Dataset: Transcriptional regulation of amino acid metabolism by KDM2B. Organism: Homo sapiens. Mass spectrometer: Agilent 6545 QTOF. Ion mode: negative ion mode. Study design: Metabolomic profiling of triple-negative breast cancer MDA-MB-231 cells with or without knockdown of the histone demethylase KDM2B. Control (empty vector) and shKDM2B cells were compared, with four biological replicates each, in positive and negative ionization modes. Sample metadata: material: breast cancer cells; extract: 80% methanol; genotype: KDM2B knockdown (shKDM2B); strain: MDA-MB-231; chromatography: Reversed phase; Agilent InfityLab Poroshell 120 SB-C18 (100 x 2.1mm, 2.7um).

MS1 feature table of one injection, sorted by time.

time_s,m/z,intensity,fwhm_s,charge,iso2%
271,342.969,3.2e5,4,1,56
271,146.081,2.9e5,4,-,-
271,281.099,2.8e5,4,1,-
271,244.099,2.7e5,4,-,-
271,316.081,2.6e5,4,-,-
271,382.938,2.1e5,4,1,12
271,317.020,1.9e5,4,-,-
271,276.062,1.4e5,4,1,28
271,404.941,1.4e5,4,1,94
271,318.029,1.3e5,4,-,-
271,88.039,1.2e5,3,-,-
271,306.992,1.2e5,4,-,-
271,264.109,1.1e5,4,-,-
271,459.196,9.3e4,4,1,-
271,243.103,8.1e4,4,-,-
271,445.200,7.0e4,3,-,-
271,93.007,6.6e4,210,-,-
271,376.950,5.1e4,4,-,-
271,331.117,5.1e4,4,-,-
271,308.000,4.7e4,4,-,-
271,403.945,4.0e4,4,-,-
271,301.109,3.9e4,4,-,-
271,364.034,3.8e4,4,-,-
271,280.076,3.5e4,3,-,-
271,206.045,3.4e4,6,-,-
271,346.963,3.4e4,4,-,-
271,471.197,3.3e4,2,-,-
272,302.106,1.6e5,4,-,-
272,348.062,9.9e4,4,-,-
272,344.147,8.5e4,4,-,-
272,193.815,7.9e4,62,-,-
272,490.126,5.9e4,3,-,-
272,320.115,4.3e4,4,-,-
272,408.935,4.3e4,4,-,-
272,198.808,4.2e4,50,-,-
272,294.120,3.5e4,4,-,-
272,308.989,3.4e4,4,-,-
272,272.023,3.2e4,4,-,-
272,201.801,1.7e5,66,-,-
272,117.018,1.1e5,28,-,-
272,464.225,4.8e4,2,-,-
272,203.055,4.1e4,6,-,-
272,127.000,3.7e4,9,-,-
273,92.006,1.4e5,604,-,-
273,289.059,1.3e5,176,-,-
273,227.103,8.6e4,4,-,-
274,168.066,4.6e4,5,-,-
274,103.039,6.9e4,16,-,-
274,234.026,3.9e4,8,-,-
275,146.026,6.5e4,26,-,-
276,231.087,4.6e4,9,-,-
278,220.855,4.4e4,26,-,-
278,279.085,3.9e4,4,-,-
278,227.894,3.7e4,116,-,-
278,217.865,4.4e4,26,-,-
278,380.183,4.4e4,4,1,-
280,176.024,1.5e5,5,-,-
280,491.183,5.6e4,4,1,-
280,231.044,7.0e4,4,1,-
280,267.856,5.2e4,26,-,-
280,222.852,5.0e4,26,-,-
280,357.090,4.5e4,4,1,-
280,162.045,3.3e4,141,-,-
280,191.036,3.3e4,3,-,-
281,187.871,3.4e4,25,-,-
281,205.839,1.4e5,27,-,-
281,177.844,8.8e4,26,-,-
281,229.155,4.6e4,3,1,-
282,185.874,5.8e4,26,-,-
283,192.928,8.6e4,26,-,-
283,233.096,1.1e5,4,-,-
284,481.108,1.0e5,4,1,9
284,127.039,3.3e4,8,-,-
285,467.110,3.3e4,3,1,-
286,204.017,1.2e5,45,-,-
286,176.037,2.1e5,5,-,-
287,223.848,1.9e5,25,-,-
287,221.851,1.9e5,23,-,-
287,229.882,1.4e5,26,-,-
287,179.841,8.4e4,26,-,-
287,215.868,7.6e4,27,-,-
287,228.885,7.0e4,26,-,-
287,102.955,6.9e4,15,-,-
287,265.859,5.1e4,26,-,-
287,157.862,4.3e4,26,-,-
288,230.883,5.4e4,26,-,-
289,204.087,2.6e5,3,-,-
290,203.034,4.2e4,25,-,-
290,191.036,3.5e4,12,-,-
290,176.024,1.5e5,39,-,-
290,199.060,3.4e4,67,-,-
291,305.082,1.3e5,3,-,-
292,258.146,5.5e4,4,-,-
293,162.838,1.7e5,67,-,-
293,236.093,7.4e4,4,-,-
294,278.115,2.4e5,4,1,-
294,249.020,4.4e4,26,-,-
294,189.076,4.2e4,4,-,-
294,168.835,3.5e4,27,-,-
295,232.064,8.7e4,6,-,-
295,382.101,6.5e4,4,1,-
295,248.025,4.1e4,28,-,-
295,154.086,3.9e4,5,-,-
295,502.252,4.4e4,4,1,-
296,160.841,1.8e5,67,-,-
297,204.017,1.4e5,7,-,-
298,143.070,1.4e5,6,-,-
299,187.061,1.2e5,6,-,-
299,241.010,6.9e4,54,-,-
299,434.214,3.4e4,5,1,-
300,144.065,9.7e4,2,-,-
300,189.018,5.8e4,11,-,-
301,292.131,1.6e5,4,1,-
301,394.010,1.6e5,4,1,5
301,365.136,1.0e5,5,1,-
301,231.087,9.4e4,85,-,-
301,243.045,7.0e4,3,1,-
301,301.060,6.8e4,4,-,-
301,552.095,4.7e4,4,1,-
301,357.021,4.6e4,4,1,16
301,338.984,4.3e4,5,-,-
301,130.016,3.9e4,4,-,-
301,349.014,2.1e5,5,1,26
301,429.154,9.9e4,3,1,-
301,190.018,9.8e4,5,-,-
301,333.040,9.7e4,5,1,-
301,234.026,8.3e4,253,-,-
301,348.005,7.2e4,4,-,-
301,235.022,6.8e4,13,-,-
301,209.028,6.1e4,4,-,-
301,248.042,5.6e4,2,-,-
301,507.097,4.6e4,4,1,32
301,287.045,4.1e4,4,-,-
301,233.030,3.4e4,57,-,-
301,288.062,3.3e4,77,-,-
302,133.030,9.9e4,241,-,-
302,188.022,4.9e4,22,-,-
303,144.034,7.8e4,28,-,-
303,356.111,3.9e4,4,-,-
303,127.000,3.4e4,7,-,-
303,103.039,6.7e4,14,-,-
304,129.055,3.1e5,9,-,-
304,372.143,4.1e4,8,1,-
305,268.083,5.4e4,4,-,-
305,401.168,3.3e4,4,-,-
306,293.151,6.9e4,4,1,-
306,205.839,1.0e5,66,-,-
307,130.050,3.4e4,30,-,-
308,201.801,8.7e4,33,-,-
308,193.815,4.3e4,33,-,-
308,271.048,3.4e4,55,-,-
308,229.882,1.3e5,77,-,-
308,230.883,5.0e4,74,-,-
308,267.856,4.5e4,54,-,-
308,189.931,4.3e4,5,-,-
308,220.855,4.0e4,34,-,-
309,229.155,2.1e5,4,1,-
309,223.848,1.7e5,74,-,-
309,188.932,4.0e4,3,-,-
309,265.859,4.1e4,60,-,-
310,102.955,6.7e4,7,-,-
310,187.871,3.3e4,75,-,-
311,232.064,6.4e4,9,-,-
312,171.011,7.6e4,4,-,-
312,390.135,5.2e4,4,1,-
312,146.026,4.5e4,49,-,-
312,345.178,7.2e4,4,1,-
316,158.081,1.0e5,4,-,-
316,103.039,6.5e4,4,-,-
317,319.097,5.7e4,4,-,-
317,227.103,1.1e5,4,1,-
317,693.725,4.4e4,5,2,-
317,127.039,3.8e4,7,-,-
317,157.862,3.5e4,59,-,-
318,99.044,1.3e5,3,-,-
318,102.955,7.3e4,9,-,-
318,228.885,6.6e4,87,-,-
318,143.034,5.8e4,2,-,-
318,185.874,4.7e4,64,-,-
318,222.852,4.5e4,71,-,-
319,179.841,8.1e4,76,-,-
320,189.018,4.3e4,16,-,-
321,279.099,3.1e5,4,1,-
321,188.038,6.9e4,4,-,-
322,350.896,4.5e4,5,-,-
322,352.893,4.0e4,2,1,32
323,422.193,4.6e4,4,1,-
324,177.844,8.6e4,76,-,-
326,291.100,7.4e4,5,-,-
328,330.168,5.8e4,4,-,-
328,203.020,4.5e4,11,-,-
328,411.189,4.3e4,7,1,-
328,320.118,4.4e4,10,1,-
329,189.076,4.3e4,3,-,-
331,103.919,4.4e4,8,-,-
331,182.896,4.0e4,28,-,-
332,157.050,1.6e5,15,-,-
333,144.065,1.1e5,5,-,-
334,171.065,5.5e4,84,-,-
334,98.060,2.0e5,5,-,-
334,158.081,1.7e5,5,-,-
334,178.034,8.3e4,5,-,-
334,336.881,6.2e4,4,-,-
334,338.878,6.0e4,4,1,35
334,304.898,4.0e4,5,-,-
334,388.173,3.6e4,4,-,-
334,244.026,3.6e4,5,-,-
336,265.133,5.7e4,3,-,-
336,188.932,4.3e4,18,-,-
336,130.016,3.6e4,10,-,-
336,267.081,9.2e4,3,1,-
336,203.034,5.3e4,4,-,-
337,332.059,3.2e5,4,1,30
337,296.082,6.4e4,4,-,-
337,259.130,2.7e5,4,-,-
338,178.977,4.0e4,77,-,-
339,215.056,3.7e4,8,-,-
340,137.023,1.1e5,7,-,-
340,235.022,5.2e4,32,-,-
340,293.151,3.2e4,4,1,-
341,176.024,9.2e4,40,-,-
341,144.065,8.6e4,5,-,-
341,102.956,7.5e4,17,-,-
341,427.125,4.4e4,5,2,-
343,103.919,3.9e4,3,-,-
343,500.206,3.8e4,3,2,-
345,491.645,3.8e4,5,2,-
346,516.176,6.1e4,4,1,-
347,319.984,4.4e4,5,-,-
348,197.043,1.8e5,6,1,-
348,274.986,9.5e4,5,-,-
348,235.080,8.9e4,4,-,-
348,215.092,3.8e4,6,-,-
348,257.050,3.7e4,78,-,-
349,144.034,5.6e4,42,-,-
349,170.832,5.6e4,161,-,-
349,187.014,5.3e4,3,-,-
353,215.082,6.4e4,3,-,-
354,229.072,3.6e4,45,-,-
354,328.151,6.3e4,4,-,-
355,127.075,5.2e4,39,-,-
355,220.030,7.6e4,50,-,-
356,166.923,3.5e4,195,-,-
356,103.919,4.2e4,4,-,-
357,255.088,3.8e4,16,-,-
359,525.166,4.1e4,5,1,-
361,187.061,3.5e4,20,-,-
361,452.167,4.8e4,4,1,-
361,340.889,4.2e4,3,-,-
361,642.322,4.1e4,4,1,-
361,338.892,3.4e4,4,1,-
364,130.016,4.0e4,8,-,-
364,422.158,1.9e5,4,1,4
364,336.157,1.0e5,4,1,-
365,318.109,4.7e4,4,-,-
366,245.103,1.5e5,64,-,-
366,126.001,4.9e4,4,-,-
367,382.551,8.0e4,36,-,-
367,169.991,7.8e4,4,-,-
368,235.022,6.0e4,20,-,-
370,293.151,1.3e5,4,1,-
370,327.135,5.5e4,4,1,-
371,252.088,1.3e5,4,-,-
372,356.183,5.1e4,4,1,-
372,187.014,5.7e4,5,-,-
373,197.043,2.0e5,5,1,-
373,274.986,1.2e5,6,-,-
373,319.983,4.8e4,5,-,-
373,235.080,9.6e4,4,-,-
374,651.293,2.4e5,4,2,-
374,411.128,9.5e4,4,1,-
374,188.022,4.2e4,76,-,-
375,293.115,1.3e5,4,1,-
376,201.076,9.8e4,55,-,-
376,189.018,5.2e4,61,-,-
378,905.476,5.3e4,4,1,18
378,233.043,4.3e4,35,-,-
379,462.114,4.4e4,4,1,-
380,232.047,5.4e4,31,-,-
380,407.193,1.4e5,3,1,3
381,287.125,4.3e4,2,-,-
383,452.097,5.8e4,3,1,-
383,172.097,5.2e4,5,-,-
384,278.125,2.1e5,4,1,-
384,268.096,9.2e4,4,-,-
385,146.081,7.2e4,4,-,-
385,178.977,4.1e4,92,-,-
386,190.018,6.1e4,109,-,-
387,164.926,1.0e5,13,-,-
388,131.034,6.4e4,19,-,-
388,352.855,3.7e4,75,-,-
389,339.102,4.0e4,4,1,-
390,699.322,1.0e5,4,2,-
391,390.168,1.4e5,4,1,-
392,500.309,9.4e4,4,1,-
392,785.154,6.8e4,10,1,6
392,302.152,5.1e4,4,-,-
393,295.112,3.9e4,4,1,-
393,295.006,3.6e4,5,-,-
394,784.151,2.1e5,10,-,-
394,254.067,4.3e4,33,-,-
394,275.058,3.5e4,19,-,-
397,356.092,9.1e4,4,1,-
397,243.088,6.4e4,69,-,-
397,275.125,4.7e4,2,-,-
399,165.021,8.8e4,5,-,-
399,101.004,1.3e5,3,-,-
400,228.043,7.1e4,4,-,-
400,354.905,4.4e4,4,1,30
401,706.218,8.1e4,4,1,15
401,188.932,5.2e4,4,-,-
402,812.323,5.5e4,4,1,13
403,188.092,2.5e5,4,-,-
403,331.140,4.9e4,47,-,-
406,680.317,3.6e4,5,2,-
406,402.134,3.4e4,4,-,-
406,101.023,1.4e5,274,-,-
407,189.018,5.1e4,9,-,-
409,363.113,6.4e4,4,1,28
410,154.013,4.0e4,5,-,-
411,200.038,5.1e4,5,-,-
411,158.011,4.8e4,69,-,-
411,243.087,6.6e4,17,-,-
412,607.261,8.9e4,5,1,9
413,270.026,7.0e4,5,-,-
413,143.070,4.7e4,167,-,-
414,131.034,6.4e4,7,-,-
415,130.991,7.3e4,40,-,-
415,230.997,5.0e4,2,-,-
417,215.092,2.8e5,51,-,-
418,241.119,1.4e5,4,1,-
419,229.108,9.9e4,39,1,-
419,144.991,8.9e4,8,-,-
420,185.027,1.9e5,11,1,-
422,257.103,5.8e4,106,-,-
422,168.835,4.3e4,161,-,-
423,158.081,1.2e5,5,-,-
423,221.947,2.5e5,466,-,-
424,300.193,1.4e5,4,-,-
425,362.176,1.1e5,5,1,7
426,145.050,9.7e4,6,-,-
426,92.994,4.7e4,9,-,-
427,764.842,1.0e5,5,2,-
429,279.148,3.9e4,5,-,-
430,455.252,1.7e5,5,1,4
433,189.018,5.5e4,21,-,-
433,164.926,9.4e4,14,-,-
433,659.255,3.9e4,5,1,-
434,357.119,3.3e4,6,-,-
435,252.088,2.3e5,4,-,-
435,585.220,1.3e5,5,1,5
435,120.044,4.1e4,24,-,-
436,243.087,4.0e4,41,1,-
437,241.119,2.4e5,4,1,-
437,188.932,5.0e4,6,-,-
437,189.931,4.9e4,6,-,-
439,135.044,4.3e4,3,-,-
439,158.081,1.7e5,4,-,-
439,271.119,3.5e4,38,-,-
440,239.059,1.9e5,4,1,-
440,131.070,1.4e5,6,-,-
440,323.071,9.2e4,4,1,-
440,317.124,8.2e4,26,-,-
443,292.049,4.3e4,92,-,-
444,289.013,3.9e4,8,-,-
444,605.261,3.5e4,4,1,-
445,316.188,3.4e4,4,-,-
446,188.997,4.8e4,5,-,-
446,159.007,8.3e4,3,-,-
446,287.114,7.0e4,39,-,-
446,239.092,4.2e4,21,-,-
447,247.028,3.5e4,42,-,-
447,190.018,5.0e4,10,-,-
448,180.899,1.3e5,165,-,-
448,164.835,8.9e4,9,-,-
448,273.017,1.3e5,49,-,-
448,581.737,6.3e4,4,2,-
449,131.070,1.2e5,4,-,-
449,546.220,5.5e4,4,2,-
450,421.138,1.2e5,4,1,5
450,188.932,5.0e4,6,-,-
450,358.198,4.8e4,4,-,-
450,716.812,3.5e4,4,2,-
451,375.166,8.6e4,12,1,-
451,172.097,4.2e4,5,-,-
452,254.022,1.1e5,4,-,-
453,277.156,1.3e5,4,1,-
453,435.226,4.3e4,4,1,-
455,170.987,3.7e4,43,-,-
455,590.769,3.3e4,5,2,-
456,187.061,4.9e4,8,-,-
457,231.050,5.5e4,42,-,-
457,334.177,5.8e4,4,1,-
458,780.854,7.3e4,4,2,-
459,277.050,6.9e4,62,-,-
460,351.102,1.9e5,4,1,-
460,236.038,5.5e4,3,-,-
460,188.997,4.5e4,9,-,-
461,481.213,8.9e4,5,1,-
461,171.065,5.8e4,13,-,-
